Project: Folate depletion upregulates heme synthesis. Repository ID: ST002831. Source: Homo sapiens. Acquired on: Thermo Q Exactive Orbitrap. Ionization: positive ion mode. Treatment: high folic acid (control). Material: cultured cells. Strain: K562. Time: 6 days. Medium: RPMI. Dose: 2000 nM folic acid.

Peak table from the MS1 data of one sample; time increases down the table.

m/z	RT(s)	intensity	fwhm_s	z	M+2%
246.114	271	4.1e5	13	-	-
189.052	271	3.5e5	22	-	-
218.080	271	3.2e5	17	-	-
267.009	271	2.8e5	17	-	-
324.092	271	2.7e5	15	-	-
334.077	271	2.6e5	22	-	-
261.061	271	2.3e5	19	-	-
283.051	271	2.2e5	19	-	-
243.078	271	2.0e5	13	-	-
374.072	271	1.8e5	13	-	-
322.094	271	1.7e5	9	-	-
359.109	271	1.7e5	22	-	-
249.185	271	1.7e5	11	-	-
414.065	271	1.6e5	15	-	-
308.078	271	1.5e5	6	-	-
353.117	273	1.6e6	24	1	-
354.103	273	1.6e6	17	-	-
337.077	273	1.3e6	17	-	-
687.215	273	4.9e5	32	-	-
361.174	273	4.7e5	11	-	-
382.135	273	4.4e5	24	-	-
303.082	273	3.8e5	19	-	-
404.083	273	3.6e5	19	-	-
210.087	273	2.2e5	22	-	-
185.032	273	2.1e5	26	-	-
332.098	273	1.9e5	17	-	-
316.066	273	1.9e5	22	-	-
168.077	273	1.8e5	11	-	-
375.100	273	1.7e5	17	-	-
125.035	273	1.5e5	13	-	-
663.455	273	1.3e5	13	-	-
432.144	275	1.1e6	15	1	-
245.027	275	9.2e5	15	-	-
524.126	275	6.1e5	13	1	-
101.035	275	5.0e5	11	-	-
153.030	275	4.9e5	17	-	-
121.003	275	4.1e5	15	-	-
432.114	275	3.7e5	24	-	-
392.083	275	3.1e5	19	-	-
174.040	275	3.0e5	26	-	-
409.109	275	2.9e5	24	-	-
285.072	275	2.8e5	26	-	-
112.039	275	2.7e5	32	-	-
114.066	275	2.5e5	13	-	-
242.027	275	2.2e5	15	-	-
394.098	275	2.2e5	32	-	-
579.131	275	2.1e5	15	-	-
763.595	275	2.1e5	45	-	-
790.623	275	2.0e5	28	-	-
325.065	275	1.8e5	9	-	-
412.109	275	1.7e5	19	-	-
284.124	275	1.4e5	11	-	-
111.055	278	1.2e6	22	-	-
83.013	278	1.1e6	17	-	-
351.033	278	6.5e5	13	-	-
132.066	278	6.4e5	37	-	-
358.077	278	5.0e5	17	-	-
516.100	278	4.6e5	11	-	-
156.077	278	4.6e5	26	-	-
192.051	278	3.9e5	24	-	-
127.039	278	3.4e5	15	-	-
123.019	278	3.0e5	19	-	-
189.040	278	2.7e5	17	-	-
159.029	278	2.6e5	17	-	-
133.061	278	2.4e5	11	-	-
118.082	278	2.2e5	11	-	-
233.163	278	2.2e5	9	-	-
720.590	278	2.1e5	45	-	-
199.108	278	1.9e5	17	-	-
215.139	280	1.1e6	26	-	-
374.120	280	6.6e5	13	-	-
203.049	280	5.0e5	17	-	-
128.034	280	5.0e5	19	-	-
329.050	280	3.2e5	17	-	-
193.084	280	2.5e5	15	-	-
361.124	280	2.1e5	24	-	-
226.180	280	1.8e5	58	-	-
719.578	280	1.7e5	24	-	-
774.600	280	1.5e5	17	-	-
237.072	280	1.3e5	13	-	-
220.045	282	1.0e6	22	-	-
196.108	282	6.3e5	17	-	-
209.053	282	5.9e5	15	-	-
274.054	282	4.5e5	19	-	-
292.060	282	3.6e5	17	-	-
144.029	282	2.3e5	19	-	-
99.008	282	2.0e5	11	-	-
237.087	282	1.9e5	13	-	-
240.143	282	1.7e5	121	-	-
252.997	282	1.6e5	119	-	-
184.080	282	1.5e5	13	-	-
250.030	282	1.4e5	11	-	-
232.129	284	1.3e6	17	-	-
187.072	284	1.1e6	19	-	-
229.155	284	8.6e5	19	-	-
156.029	284	7.8e5	17	-	-
238.032	284	6.8e5	22	-	-
193.090	284	5.6e5	26	-	-
408.054	284	5.2e5	24	-	-
299.088	284	5.0e5	30	-	-
